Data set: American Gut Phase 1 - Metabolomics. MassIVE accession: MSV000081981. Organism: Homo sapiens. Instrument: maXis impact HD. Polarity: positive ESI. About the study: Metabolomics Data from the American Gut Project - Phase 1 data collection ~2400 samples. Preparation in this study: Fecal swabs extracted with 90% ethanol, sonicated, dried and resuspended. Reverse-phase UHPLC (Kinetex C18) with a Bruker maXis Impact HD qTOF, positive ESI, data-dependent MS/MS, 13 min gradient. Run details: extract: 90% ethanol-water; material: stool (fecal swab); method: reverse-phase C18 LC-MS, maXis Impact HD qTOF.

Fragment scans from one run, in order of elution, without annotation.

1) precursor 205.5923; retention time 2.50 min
183.077 100
161.064 78
145.015 41
139.051 25
163.028 25
189.043 24
148.056 15
152.058 10
181.036 9
143.000 7
156.007 7
184.082 7
119.002 5
124.989 5
100.991 5
108.042 4

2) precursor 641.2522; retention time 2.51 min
371.227 100
133.085 23
89.059 19
372.230 18
177.110 13
271.030 11
156.011 11
373.234 4

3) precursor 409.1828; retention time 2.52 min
407.188 100
409.185 18
349.180 9

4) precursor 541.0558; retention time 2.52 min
271.031 100
156.011 43
272.031 14
273.029 12
157.016 4

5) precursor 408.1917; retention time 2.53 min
408.191 100
349.183 47
350.186 10
351.192 3

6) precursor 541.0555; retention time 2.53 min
271.030 100
156.011 66
272.033 23
273.030 10
459.276 6
460.280 5

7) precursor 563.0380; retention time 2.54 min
481.263 100
293.013 43
295.008 20
482.269 14
481.191 12
294.021 10
483.259 10
282.960 6
561.254 6
297.148 5
419.047 5
293.175 5
492.923 5
367.979 4
516.029 4
337.994 4
481.429 4
124.019 4
162.133 4
269.088 4
307.135 4

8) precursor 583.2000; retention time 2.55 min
583.201 100
463.246 14
483.268 5
481.265 4
125.000 4
195.061 3
283.103 3
89.057 3
177.100 3
483.232 3
415.054 3
485.541 3
228.100 2
467.238 2
145.102 2
413.059 2
228.912 2
385.397 2
419.116 2
235.117 2
270.042 2
317.718 2

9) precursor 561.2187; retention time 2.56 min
481.261 100
482.268 15
293.012 11
400.289 6
359.084 5
442.924 5
434.076 5
484.288 5
515.273 5
387.927 4
423.152 4
466.011 4
481.501 4
514.173 4
514.955 4
515.178 4
295.128 4
297.022 4
464.076 4
466.194 4

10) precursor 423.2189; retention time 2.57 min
423.220 100
421.164 70
363.161 17
421.205 15
261.115 8
393.217 6
333.020 5
245.103 5
155.062 5
133.071 5
121.061 5
330.104 5
400.934 5
407.333 4
349.236 4
313.013 4
364.093 4
406.164 4
186.089 3
214.107 3
263.132 3
334.096 3

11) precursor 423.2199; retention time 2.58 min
423.220 100
421.170 45
247.130 11
273.057 10
342.977 9
181.101 9
363.151 8
305.158 8
115.073 8
129.094 8
246.144 8
395.052 8
333.039 7
421.669 7
421.074 7
233.888 7
299.134 7
209.127 7
188.077 6
225.111 6
377.204 6
152.071 5

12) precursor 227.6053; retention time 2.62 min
205.090 100
183.078 69
161.063 57
207.053 45
145.016 31
189.042 29
139.053 21
163.027 20
208.056 8
100.989 6
89.058 6
181.036 6
148.058 5
196.082 5
205.837 4
225.062 4

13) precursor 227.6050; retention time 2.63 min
205.091 100
161.063 76
183.076 50
207.053 37
189.042 33
145.017 28
163.026 22
139.050 19
148.055 19
196.083 15
174.070 13
225.062 13
182.076 10
205.060 8
117.035 8
190.046 7
146.019 7
186.961 7
221.073 6
215.052 6
174.023 5
204.092 5

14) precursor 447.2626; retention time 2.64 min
429.233 100
103.037 34
393.210 31
133.086 31
89.059 30
430.235 22
177.111 16
235.115 13
447.264 12
147.064 11
87.042 9
383.225 9
431.242 9
221.138 7
175.093 4

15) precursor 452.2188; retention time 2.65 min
452.218 100
393.210 60
394.212 10

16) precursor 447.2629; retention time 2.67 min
429.233 100
103.038 37
133.085 31
393.208 18
89.058 15
177.111 14
235.115 14
430.234 13
447.258 13
147.064 11
221.138 8
191.091 6
87.040 6
411.220 5
383.225 5
327.197 4

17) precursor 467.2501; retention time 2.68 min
465.193 100
467.246 74
407.185 12
349.186 4

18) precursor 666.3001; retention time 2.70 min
569.312 100
570.320 24
551.305 8
663.296 7
656.267 5
566.363 4
462.810 4
205.042 4

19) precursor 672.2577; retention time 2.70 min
672.258 100
551.299 29
552.310 19
283.116 17
545.251 15
553.340 15
357.947 15
515.388 15
178.128 14
670.303 13
448.109 13
497.236 13
620.040 13
669.224 13
541.737 12
206.975 12
326.107 12
347.225 12
550.206 12
655.312 12
384.032 11
411.087 11

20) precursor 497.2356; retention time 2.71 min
497.236 100
495.242 76

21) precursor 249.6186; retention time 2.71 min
227.103 100
233.069 64
205.091 48
207.055 46
145.017 39
183.078 37
161.064 31
189.043 30
163.029 26
228.105 17
139.051 13
196.081 12
208.057 9
218.101 8
89.058 8
174.071 7
181.035 7
229.096 6
203.058 6
184.078 5
139.143 5
156.200 4

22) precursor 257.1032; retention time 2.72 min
257.104 100
205.015 37
204.073 36
147.036 31
138.030 30
235.088 21
178.997 21
160.044 20
146.038 19
249.035 17
183.057 15
176.982 15
182.062 12
161.046 11
226.088 10
205.078 9
89.059 8
139.027 6
207.028 6
125.026 6
139.051 6
160.994 5

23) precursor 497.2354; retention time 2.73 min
497.236 100
495.240 76

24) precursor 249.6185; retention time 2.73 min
227.104 100
189.042 46
207.053 40
233.068 37
205.090 32
145.016 30
161.064 30
183.079 27
163.026 17
174.071 15
152.057 10
190.044 10
196.083 9
228.106 8
181.039 7
147.047 5
226.096 5
234.075 5
205.039 4

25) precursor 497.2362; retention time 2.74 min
495.240 100
497.238 26
437.235 9

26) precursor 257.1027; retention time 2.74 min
257.104 100
183.078 29
147.037 28
138.033 27
178.999 26
160.046 25
174.074 22
205.015 22
235.091 21
163.025 18
89.059 17
182.054 16
137.036 14
204.076 14
189.040 13
133.012 13
223.027 13
152.061 12
205.074 12
175.050 11
249.039 11
146.030 11

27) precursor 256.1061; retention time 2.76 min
256.105 100
205.092 15
138.033 12
204.072 12
233.075 11
145.014 10
159.048 10
177.040 8
181.063 8
155.043 8
168.053 7
249.036 7
160.042 7
183.078 7
207.050 7
227.111 7
226.085 7
231.036 7
153.982 7
207.024 7
234.070 7
196.087 6

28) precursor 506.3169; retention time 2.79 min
504.265 100
103.038 92
327.200 58
506.311 57
133.084 48
339.206 40
487.240 34
441.233 34
87.041 27
478.957 27
89.060 25
451.215 25
279.150 23
147.066 23
163.097 22
191.091 21
383.224 20
89.030 18
302.202 17
405.120 16
459.300 16
306.992 16

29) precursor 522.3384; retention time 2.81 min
503.306 100
520.333 89
133.085 52
89.058 49
504.309 21
177.111 20
221.137 7
505.311 5
271.130 5
87.043 4
134.087 4
522.336 4

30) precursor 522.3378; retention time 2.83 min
503.306 100
520.332 88
133.085 49
89.058 48
504.309 24
177.111 22
221.137 8
505.310 6
271.131 5
522.338 5
265.163 5

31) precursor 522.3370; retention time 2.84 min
503.306 100
520.332 99
89.058 51
133.085 50
504.310 24
177.111 22
221.137 6
522.337 6
505.312 5
265.163 5
459.280 5
87.044 4

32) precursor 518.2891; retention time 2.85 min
503.306 100
89.058 56
133.085 56
177.111 28
504.309 18
103.038 16
221.138 8
87.042 7
265.165 5
309.191 4
415.253 4

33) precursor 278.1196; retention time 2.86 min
278.117 100
138.031 25
251.082 24
233.073 18
248.031 17
168.056 17
218.100 16
160.049 16
203.076 13
139.052 12
164.026 12
189.041 12
223.095 12
130.046 11
207.042 10
225.089 10
147.036 9
98.027 9
206.111 9
164.883 9
216.076 9
170.081 8

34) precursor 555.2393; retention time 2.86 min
553.246 100
555.240 67
547.210 6
165.022 6
495.255 5
529.118 5
296.197 5
540.677 4
326.176 4

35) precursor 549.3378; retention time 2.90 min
133.085 100
547.332 100
89.058 84
177.111 53
221.137 20
265.163 10
87.043 7
503.306 7
134.088 7
309.190 7
131.069 6
353.216 5
549.338 5
90.062 5
178.114 5
459.280 4
175.095 4

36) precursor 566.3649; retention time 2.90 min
564.359 100
547.332 67
89.059 38
133.085 34
177.111 17
548.335 16
566.365 6
221.138 4

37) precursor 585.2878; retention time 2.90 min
585.289 100
583.293 51

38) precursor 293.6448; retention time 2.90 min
271.130 100
233.069 58
277.095 57
251.080 40
207.053 34
145.016 30
189.042 30
249.118 27
196.084 27
218.098 26
161.064 24
183.076 19
163.028 16
174.073 16
227.104 15
89.060 15
240.110 11
205.088 11
133.084 8
259.089 6
272.134 6
262.125 5

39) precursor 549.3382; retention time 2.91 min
547.333 100
133.085 82
89.058 63
177.111 54
221.137 19
265.163 10
309.190 7
87.043 6
134.088 6
549.337 6
175.095 5
353.217 5
503.307 5
131.069 4
178.114 4

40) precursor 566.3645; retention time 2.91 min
564.359 100
547.333 66
89.059 35
133.085 34
548.335 15
177.111 14
566.365 5
221.137 4

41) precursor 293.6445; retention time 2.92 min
271.131 100
251.081 51
233.069 42
277.092 34
249.116 31
207.054 27
183.076 24
145.017 24
189.042 24
196.084 22
163.025 22
240.113 20
227.103 17
161.063 15
205.089 11
174.072 11
272.135 10
218.097 9
259.083 7
262.125 7
89.059 6
160.055 6

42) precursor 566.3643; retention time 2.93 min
564.359 100
547.331 69
89.058 39
133.084 37
548.334 16
177.111 15
566.365 7
87.043 4
549.336 4

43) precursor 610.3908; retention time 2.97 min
608.385 100
591.359 45
89.058 34
133.085 32
592.363 13
177.111 11
610.391 6

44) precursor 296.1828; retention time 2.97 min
89.058 100
133.084 90
177.110 29
102.066 20
124.079 18
155.098 17
80.054 14
87.044 9
164.102 7
221.138 6
90.062 5
178.116 5
177.087 4
117.087 4

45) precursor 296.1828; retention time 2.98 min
89.059 100
133.084 93
177.112 30
102.067 25
124.080 21
155.099 14
80.055 6
221.139 5
146.096 5

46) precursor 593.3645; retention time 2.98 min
591.359 100
133.085 75
89.059 61
177.111 42
221.138 15
265.164 8
309.189 7
87.043 6
593.363 6
353.217 6
178.114 5
131.069 5
134.088 5
175.096 5
547.333 4

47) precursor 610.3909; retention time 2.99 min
608.386 100
591.358 42
133.085 34
89.058 33
177.111 14
592.361 12
610.388 8

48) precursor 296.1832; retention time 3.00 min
89.059 100
133.085 68
177.113 31
102.067 19
155.097 18
80.054 13
146.090 12
124.080 11
111.072 9
90.061 9
168.107 7
178.114 7
134.089 6
221.136 6
164.102 5
87.041 5

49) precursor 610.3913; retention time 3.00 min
608.385 100
591.359 41
133.085 35
89.058 32
592.363 13
177.111 12
610.392 6

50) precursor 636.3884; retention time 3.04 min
133.085 100
89.059 80
177.111 52
636.388 41
221.137 19
87.043 13
265.163 11
309.190 11
353.215 10
131.068 7
175.094 7
397.243 7
178.115 6
134.087 5
591.359 5
441.270 5
485.294 4
222.139 4

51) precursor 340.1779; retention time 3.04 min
340.178 100
338.170 5
89.057 2
133.084 1
329.692 1
177.111 1
295.142 1
338.672 1
207.054 1
144.073 1
188.103 1
120.047 1
164.069 1
221.133 1
166.089 1

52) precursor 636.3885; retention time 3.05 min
133.085 100
89.058 89
177.111 50
636.388 38
221.138 20
87.043 14
265.164 12
175.096 10
131.069 9
309.189 8
353.216 7
441.269 6
134.087 6
397.241 5
178.113 5
547.326 5
219.121 4
591.364 4

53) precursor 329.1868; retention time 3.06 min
89.059 100
166.089 65
144.077 61
133.084 50
188.102 41
177.109 30
221.137 14
210.116 10
90.064 8
329.186 7
80.054 7
287.146 5
134.088 4
87.044 4

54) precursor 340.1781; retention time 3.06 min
340.178 100
338.171 8
89.059 2
337.672 2
177.111 1
251.082 1
317.155 1
133.088 1
316.149 1
163.028 1
207.057 1
219.099 1
191.037 1
326.016 1
271.129 1
316.702 1
228.093 1

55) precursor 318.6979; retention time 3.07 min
89.058 100
133.084 87
177.112 41
155.098 28
102.066 22
124.079 20
80.054 17
146.093 13
221.137 10
199.127 9
87.044 7
134.087 5
111.070 4

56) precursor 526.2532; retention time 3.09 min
526.256 100
515.262 41
523.275 27
510.290 26
524.258 20
481.272 10
523.229 10
523.749 10
144.075 9
419.224 9
196.084 9
524.224 9
89.059 8
394.171 8
401.064 8
430.330 8
479.951 8
506.193 8
136.926 8
133.076 7
437.241 7
467.109 7

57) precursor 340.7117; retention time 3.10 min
89.058 100
133.084 85
177.111 37
102.066 28
155.098 27
124.080 24
80.053 18
221.138 11
146.094 10
134.090 6
199.123 5
87.042 5
90.061 4

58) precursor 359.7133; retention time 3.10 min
89.058 100
133.084 99
188.101 78
166.089 61
351.201 60
144.077 49
210.117 36
337.173 36
177.111 31
233.071 30
277.098 29
251.079 25
232.127 23
145.016 20
351.702 19
189.042 18
315.157 17
240.114 17
321.122 14
207.054 13
254.136 13
221.137 12

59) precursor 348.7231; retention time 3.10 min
89.058 100
133.084 79
177.112 40
166.089 24
144.077 21
221.139 16
155.101 13
188.102 10
102.066 9
199.124 9
265.163 5
80.053 5
340.216 4
90.061 4

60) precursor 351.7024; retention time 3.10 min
89.058 100
144.076 62
166.090 62
133.085 56
177.111 28
188.101 24
210.116 13
221.137 11
232.133 8
90.062 7
134.087 6
276.155 6

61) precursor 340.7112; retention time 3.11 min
89.058 100
133.084 79
177.111 38
155.098 20
102.067 16
124.080 15
80.053 14
199.124 8
146.092 6
221.137 6
134.088 6
87.043 6
111.071 6
90.062 4

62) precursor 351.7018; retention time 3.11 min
89.058 100
144.076 53
166.090 48
133.084 46
188.104 30
177.110 17
210.116 13
232.126 7
221.138 6
134.091 4

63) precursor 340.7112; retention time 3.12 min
89.059 100
133.085 97
177.112 32
155.098 25
80.053 25
124.080 23
102.067 19
146.092 13
199.125 10
221.137 10
168.108 7
340.713 6
111.073 5
178.112 4
